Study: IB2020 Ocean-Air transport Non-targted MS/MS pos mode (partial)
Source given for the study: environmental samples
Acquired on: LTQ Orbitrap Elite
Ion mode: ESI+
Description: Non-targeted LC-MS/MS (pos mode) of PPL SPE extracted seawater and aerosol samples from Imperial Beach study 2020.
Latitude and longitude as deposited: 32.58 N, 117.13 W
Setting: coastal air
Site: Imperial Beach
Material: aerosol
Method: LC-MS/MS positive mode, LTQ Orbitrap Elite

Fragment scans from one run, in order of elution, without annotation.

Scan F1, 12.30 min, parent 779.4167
         m/z    Rel. Int.
     63.9393           14
     81.0700           12
     96.1054           15
    114.9793           15
    162.1570           15
    230.1507           17
    271.2454           17
    319.7041           24
    341.2650           57
    362.3157           16
    366.3770           18
    385.2920           27
    779.4063         1000

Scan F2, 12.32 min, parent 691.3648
         m/z    Rel. Int.
    119.8385            7
    193.9986            7
    297.2413            9
    330.7456            8
    341.2649            7
    397.2567            7
    571.4188           25
    691.3643         1000

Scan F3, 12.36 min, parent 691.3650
         m/z    Rel. Int.
     66.0501          175
     68.9400          185
     71.1022          216
     79.8751          214
     81.0873          203
     89.9857          185
    125.8945          206
    167.0541          198
    180.0328          190
    195.1005          199
    281.0273          212
    283.2614          398
    307.8520          196
    326.2714          192
    341.2662          455
    342.1768          217
    365.4276          190
    403.0453          208
    469.5659          235
    571.4212         1000

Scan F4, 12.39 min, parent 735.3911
         m/z    Rel. Int.
     62.9111           10
     67.9848            9
    109.1005           12
    124.1018           10
    175.0106           11
    175.9753           10
    194.2047           10
    195.8509           10
    211.9368           10
    231.9642           11
    282.2668           11
    297.2407           20
    341.2656           25
    355.2830           12
    372.1672           18
    599.5880           12
    615.4370           25
    645.2830           13
    662.4683           10
    711.0861           11
    735.3838         1000

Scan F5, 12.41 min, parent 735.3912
         m/z    Rel. Int.
     73.9618           11
     88.0402           10
    166.0353           12
    178.9174           11
    188.9305           11
    249.0476           12
    298.0099           11
    341.2666           25
    362.2830           11
    522.7236           13
    615.4344           17
    695.0630           10
    735.3829         1000

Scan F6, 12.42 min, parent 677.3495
         m/z    Rel. Int.
    100.0347           10
    106.0205            9
    265.2215           12
    341.2655           17
    404.8944           11
    460.6675           10
    515.6293           10
    557.3901           25
    579.4584           12
    644.2560           11
    654.9231           11
    677.3397         1000

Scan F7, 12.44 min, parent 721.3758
         m/z    Rel. Int.
     87.9995           15
    120.0998           13
    123.0977           13
    125.0806           12
    200.9067           13
    225.8454           13
    383.9922           14
    385.2927           24
    397.2757           49
    486.4682           14
    521.2866           13
    585.4042           14
    691.6010           16
    700.8138           14
    721.3706         1000

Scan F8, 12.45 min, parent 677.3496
         m/z    Rel. Int.
     67.0072           12
     73.9603           12
     85.9613           12
    162.9822           14
    207.0648           11
    292.8254           13
    292.9859           13
    341.2689           21
    481.1086           13
    488.7083           13
    493.5453           12
    524.4741           14
    557.3983           30
    637.1896           13
    673.2275           13
    677.3538         1000

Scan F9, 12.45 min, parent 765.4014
         m/z    Rel. Int.
     66.0249          453
     71.1026          453
     73.0413          395
     86.9508          399
     88.1203          404
    109.1009          498
    126.9852          422
    142.1453          396
    154.9916          383
    182.8382          431
    224.1052          379
    225.0868          386
    280.8963          487
    282.7614          382
    341.2647         1000
    355.3413          383
    392.9888          383
    472.0991          427
    516.9465          380
    560.5323          384
    660.6592          601
    732.0506          415

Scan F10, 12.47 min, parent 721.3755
         m/z    Rel. Int.
    130.1621           14
    155.0666           14
    156.1408           14
    250.1998           15
    252.2394           14
    254.8010           14
    264.7025           14
    271.0679           13
    337.2948           18
    341.2656           38
    396.8344           16
    397.2736           56
    423.2834           14
    510.4546           14
    518.8820           13
    532.7567           14
    721.3676         1000

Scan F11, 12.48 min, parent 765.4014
         m/z    Rel. Int.
     71.0026           23
     84.9379           31
     93.9940           20
    256.9402           28
    269.9232           19
    280.8991           25
    288.1352           21
    288.1675           21
    337.2135           24
    337.3080           21
    341.2665           43
    393.1694           20
    412.4514           21
    439.3391           47
    456.2705           21
    484.8127           21
    496.7387           20
    506.4541           19
    608.9719           20
    661.4312           22
    761.8635           21
    765.3930         1000

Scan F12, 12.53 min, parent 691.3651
         m/z    Rel. Int.
     63.9717           12
     71.0123           11
     81.8721           12
     84.0605           10
    118.9636           12
    123.0795           10
    175.9846           13
    186.1346           13
    290.9462           12
    368.0617           12
    393.7913           11
    394.8780           12
    501.4189           13
    511.8056           13
    525.3295           12
    571.4104           31
    691.3643         1000

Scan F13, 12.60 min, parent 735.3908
         m/z    Rel. Int.
     61.8903           18
    120.0470           16
    146.0587           18
    167.1278           18
    183.7988           17
    239.8575           17
    301.0210           17
    302.9817           18
    309.3096           20
    326.1511           21
    366.2137           22
    368.7955           16
    388.8047           18
    410.8661           18
    587.3488           18
    735.3889         1000

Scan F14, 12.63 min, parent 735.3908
         m/z    Rel. Int.
     65.0597           23
     70.0141           19
    128.0543           22
    166.2005           20
    183.7886           21
    184.2108           24
    248.9969           20
    287.0046           21
    303.3346           20
    411.8407           21
    449.1929           22
    452.3301           22
    482.2317           23
    508.8026           20
    727.9535           21
    735.3813         1000

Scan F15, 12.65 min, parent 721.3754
         m/z    Rel. Int.
     51.8962           18
     69.8918           16
     80.0322           21
     86.0322           21
    114.1312           21
    239.2037           21
    255.9431           21
    341.2641           24
    356.8762           18
    397.2729          111
    427.4452           20
    473.9791           21
    601.4233           36
    631.7589           21
    701.7700           20
    721.3660         1000

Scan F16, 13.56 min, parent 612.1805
         m/z    Rel. Int.
     91.0568          377
    149.0440          100
    167.0548          312
    239.0942          526
    240.0950          211
    241.0909          254
    283.2622          182
    284.2653          172
    285.0089          195
    287.0116          130
    299.0607          393
    300.0610          174
    301.0583          331
    303.0193          114
    346.9734           95
    355.0684          635
    356.0695          375
    357.0666         1000
    373.0775          102
    375.0746          158
    417.0332          107
    420.9924          228

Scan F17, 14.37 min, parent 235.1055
         m/z    Rel. Int.
    111.0531          175
    113.9634           23
    131.9737           44
    151.0384          501
    235.1056         1000

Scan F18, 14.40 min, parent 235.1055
         m/z    Rel. Int.
    111.0531          162
    113.9635           19
    131.9740           46
    151.0385          462
    235.1056         1000

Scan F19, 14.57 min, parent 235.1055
         m/z    Rel. Int.
    111.0532          155
    131.9736           32
    151.0385          472
    235.1057         1000

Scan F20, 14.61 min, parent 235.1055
         m/z    Rel. Int.
    111.0531          165
    131.9734           33
    151.0385          477
    235.1056         1000

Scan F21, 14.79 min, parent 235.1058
         m/z    Rel. Int.
    111.0531          172
    131.9739           29
    151.0385          497
    235.1057         1000

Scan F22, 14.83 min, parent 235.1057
         m/z    Rel. Int.
    111.0532          171
    131.9739           22
    151.0385          512
    235.1057         1000

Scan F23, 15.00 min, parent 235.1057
         m/z    Rel. Int.
    111.0532          169
    151.0386          455
    235.1056         1000

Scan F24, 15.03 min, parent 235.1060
         m/z    Rel. Int.
    111.0532          152
    151.0387          470
    235.1057         1000

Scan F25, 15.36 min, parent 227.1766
         m/z    Rel. Int.
    100.1116          610
    209.1643          428
    227.1749         1000

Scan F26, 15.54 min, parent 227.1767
         m/z    Rel. Int.
    100.1117          583
    209.1645          436
    227.1750         1000
